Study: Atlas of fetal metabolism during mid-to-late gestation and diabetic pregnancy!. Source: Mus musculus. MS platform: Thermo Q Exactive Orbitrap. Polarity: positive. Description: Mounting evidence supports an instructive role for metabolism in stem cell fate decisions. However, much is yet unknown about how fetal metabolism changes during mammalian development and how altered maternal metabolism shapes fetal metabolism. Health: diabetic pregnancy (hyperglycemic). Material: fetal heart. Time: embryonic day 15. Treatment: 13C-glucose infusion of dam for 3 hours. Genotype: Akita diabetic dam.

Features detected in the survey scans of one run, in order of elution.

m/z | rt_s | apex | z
212.9859 | 840 | 8.0e3 | -
473.9762 | 840 | 7.9e3 | -
382.8880 | 840 | 7.4e3 | -
495.8493 | 840 | 5.0e3 | -
328.8338 | 840 | 5.0e3 | -
320.9279 | 840 | 4.4e3 | -
366.9106 | 840 | 4.1e3 | -
79.0241 | 843 | 3.9e3 | -
189.1487 | 843 | 3.9e3 | -
179.1068 | 843 | 3.2e3 | -
212.1279 | 847 | 3.4e4 | -
354.9255 | 851 | 1.1e5 | -
342.8543 | 851 | 4.8e4 | -
359.8809 | 851 | 4.7e4 | -
364.8363 | 851 | 4.0e4 | -
212.0602 | 851 | 3.8e4 | -
258.1196 | 851 | 1.5e4 | -
386.8180 | 851 | 1.5e4 | -
416.8727 | 851 | 1.0e4 | -
399.8461 | 851 | 9.7e3 | -
400.8966 | 851 | 6.9e3 | -
405.8505 | 851 | 6.5e3 | -
421.8272 | 851 | 6.4e3 | -
462.8549 | 851 | 6.3e3 | -
380.8104 | 851 | 5.4e3 | -
277.0949 | 851 | 5.0e3 | -
408.8002 | 851 | 4.8e3 | -
548.9871 | 851 | 4.6e3 | -
439.8383 | 851 | 4.4e3 | -
484.8355 | 851 | 4.3e3 | -
216.1234 | 851 | 4.3e3 | -
246.2430 | 851 | 4.0e3 | -
116.1074 | 851 | 3.6e3 | -
234.0902 | 851 | 3.4e3 | -
153.1275 | 854 | 5.1e3 | -
268.1038 | 854 | 4.6e3 | -
199.9901 | 854 | 3.4e3 | -
171.9595 | 858 | 4.6e3 | -
130.9331 | 858 | 4.2e3 | -
256.9759 | 861 | 4.8e3 | -
247.9828 | 861 | 4.5e3 | -
253.9671 | 861 | 3.6e3 | -
198.0012 | 865 | 2.7e4 | -
257.9674 | 865 | 6.0e3 | -
104.0823 | 865 | 3.9e3 | -
313.9339 | 865 | 3.3e3 | -
212.1752 | 868 | 1.8e4 | -
280.9838 | 868 | 6.9e3 | -
260.9975 | 868 | 6.5e3 | -
300.9655 | 868 | 4.1e3 | -
351.9373 | 872 | 2.1e4 | -
174.0011 | 872 | 1.4e4 | -
378.9004 | 872 | 1.2e4 | -
370.9820 | 872 | 9.9e3 | -
453.9029 | 872 | 6.2e3 | -
331.9442 | 872 | 4.4e3 | -
182.0097 | 872 | 3.8e3 | -
137.9840 | 875 | 7.0e4 | -
212.0912 | 875 | 6.8e4 | -
297.9603 | 875 | 2.6e4 | -
157.0287 | 875 | 2.0e4 | -
375.9376 | 875 | 1.6e4 | -
212.1385 | 875 | 1.5e4 | -
346.9818 | 875 | 1.5e4 | -
274.0570 | 875 | 1.4e4 | -
233.9678 | 875 | 1.1e4 | -
179.0106 | 875 | 8.7e3 | -
195.9744 | 875 | 7.4e3 | -
373.9449 | 875 | 7.3e3 | -
219.9296 | 875 | 6.7e3 | -
216.0482 | 875 | 6.2e3 | -
199.9802 | 875 | 5.0e3 | -
79.0406 | 875 | 4.7e3 | -
450.0106 | 875 | 4.7e3 | -
218.9363 | 875 | 4.6e3 | -
251.0545 | 875 | 4.5e3 | -
384.2212 | 875 | 4.3e3 | -
190.1441 | 875 | 4.0e3 | -
286.2013 | 875 | 4.0e3 | -
102.0134 | 875 | 3.3e3 | -
212.1778 | 879 | 2.5e4 | -
250.9942 | 879 | 2.0e4 | -
274.9939 | 879 | 1.8e4 | -
304.9369 | 879 | 1.7e4 | -
251.9782 | 879 | 1.6e4 | -
116.0023 | 879 | 9.2e3 | -
269.0045 | 879 | 7.9e3 | -
277.9575 | 879 | 7.6e3 | -
240.0481 | 879 | 6.3e3 | -
153.9580 | 879 | 6.3e3 | -
454.8696 | 879 | 5.1e3 | -
419.9152 | 879 | 4.8e3 | -
335.9074 | 879 | 4.8e3 | -
545.9990 | 879 | 4.7e3 | -
377.9257 | 879 | 4.3e3 | -
84.0815 | 879 | 4.1e3 | -
379.8991 | 879 | 3.7e3 | -
198.0170 | 879 | 3.7e3 | -
290.0346 | 882 | 2.4e4 | -
417.8655 | 882 | 1.3e4 | -
